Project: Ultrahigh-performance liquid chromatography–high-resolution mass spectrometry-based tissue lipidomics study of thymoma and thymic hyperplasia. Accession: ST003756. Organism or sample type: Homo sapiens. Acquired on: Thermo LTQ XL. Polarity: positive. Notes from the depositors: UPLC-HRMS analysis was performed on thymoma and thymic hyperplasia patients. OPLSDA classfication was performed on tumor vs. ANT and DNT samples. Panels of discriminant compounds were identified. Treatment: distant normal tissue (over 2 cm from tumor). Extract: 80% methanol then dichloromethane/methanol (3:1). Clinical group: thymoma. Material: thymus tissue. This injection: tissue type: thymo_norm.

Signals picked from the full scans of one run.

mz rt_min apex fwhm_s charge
196.763 15.76 1.2e4 8 -
894.721 15.76 1.1e4 12 -
865.766 15.76 1.0e4 37 -
101.979 15.76 8.6e3 9 -
909.692 15.76 5.6e3 15 -
894.772 15.76 5.5e3 15 -
922.752 15.76 4.9e3 12 -
744.619 15.76 4.2e3 31 -
180.101 15.76 3.9e3 10 -
197.128 15.76 3.8e3 11 -
973.817 15.76 3.5e3 17 -
724.642 15.77 1.3e4 20 1
967.815 15.77 6.9e3 35 -
922.803 15.77 5.1e3 14 -
326.268 15.77 3.7e3 13 -
653.661 15.77 3.3e3 6 -
750.658 15.79 2.1e4 13 1
897.751 15.79 9.2e3 17 -
162.148 15.79 6.5e3 17 -
872.738 15.79 6.1e3 23 -
850.746 15.79 5.6e3 37 1
970.840 15.81 9.2e3 13 1
975.837 15.81 5.8e3 17 -
910.695 15.81 4.3e3 13 -
936.712 15.81 3.7e3 12 -
906.257 15.81 3.6e3 14 -
275.277 15.81 3.6e3 13 -
910.744 15.81 3.3e3 6 -
393.289 15.81 3.2e3 31 -
101.644 15.82 1.2e4 9 -
948.819 15.82 9.5e3 14 1
840.706 15.82 7.6e3 13 -
664.658 15.82 7.4e3 10 1
964.847 15.82 6.1e3 17 -
652.659 15.82 5.1e3 12 -
868.739 15.82 3.8e3 10 -
866.721 15.84 9.0e3 6 1
1012.850 15.84 5.4e3 14 1
696.684 15.84 5.0e3 6 -
416.372 15.84 4.9e3 36 -
803.693 15.84 4.7e3 19 -
877.767 15.84 3.6e3 15 -
862.747 15.85 2.6e4 20 1
893.720 15.85 1.9e4 11 -
919.733 15.85 1.9e4 12 1
948.340 15.85 1.6e4 8 1
920.769 15.85 1.3e4 7 1
104.758 15.85 1.2e4 9 -
1179.825 15.85 1.1e4 9 1
102.258 15.85 1.1e4 4 -
968.825 15.85 9.5e3 19 1
796.397 15.85 6.0e3 6 -
935.707 15.85 5.5e3 12 -
904.793 15.85 5.2e3 34 1
911.799 15.85 5.0e3 11 -
810.715 15.85 4.8e3 16 -
828.690 15.85 4.5e3 30 1
965.798 15.85 3.8e3 11 -
787.667 15.85 3.6e3 25 -
892.737 15.87 3.5e4 8 1
792.405 15.87 2.2e4 7 1
196.765 15.87 1.2e4 6 -
854.706 15.87 4.4e3 15 -
721.575 15.87 3.7e3 15 -
101.755 15.87 3.5e3 6 -
205.074 15.87 3.3e3 9 -
125.070 15.87 3.3e3 16 -
670.632 15.89 1.2e4 14 -
882.774 15.89 1.0e4 8 1
898.752 15.89 6.6e3 16 -
911.810 15.89 4.9e3 12 -
130.122 15.89 4.3e3 25 -
104.870 15.89 3.5e3 9 -
766.389 15.90 1.6e4 6 1
136.061 15.90 1.4e4 41 -
119.089 15.90 7.4e3 37 -
1054.294 15.90 5.4e3 8 1
143.154 15.90 5.1e3 81 -
696.648 15.90 4.7e3 20 -
930.806 15.90 4.2e3 29 1
261.065 15.90 3.5e3 15 -
776.673 15.92 1.6e4 9 1
168.123 15.92 8.5e3 17 -
198.656 15.92 7.1e3 13 -
838.748 15.92 6.0e3 17 -
965.774 15.92 5.5e3 22 1
929.718 15.92 5.3e3 13 1
464.372 15.92 4.1e3 43 -
768.696 15.92 4.1e3 10 -
832.240 15.92 3.7e3 10 -
922.826 15.92 3.6e3 6 -
712.643 15.94 4.3e4 10 1
913.744 15.94 1.2e4 12 1
196.768 15.94 9.9e3 8 -
743.615 15.94 7.0e3 18 -
956.736 15.94 5.9e3 14 -
100.978 15.94 5.1e3 8 -
794.602 15.94 4.7e3 11 -
988.851 15.95 2.2e4 12 1
802.689 15.95 9.1e3 17 -
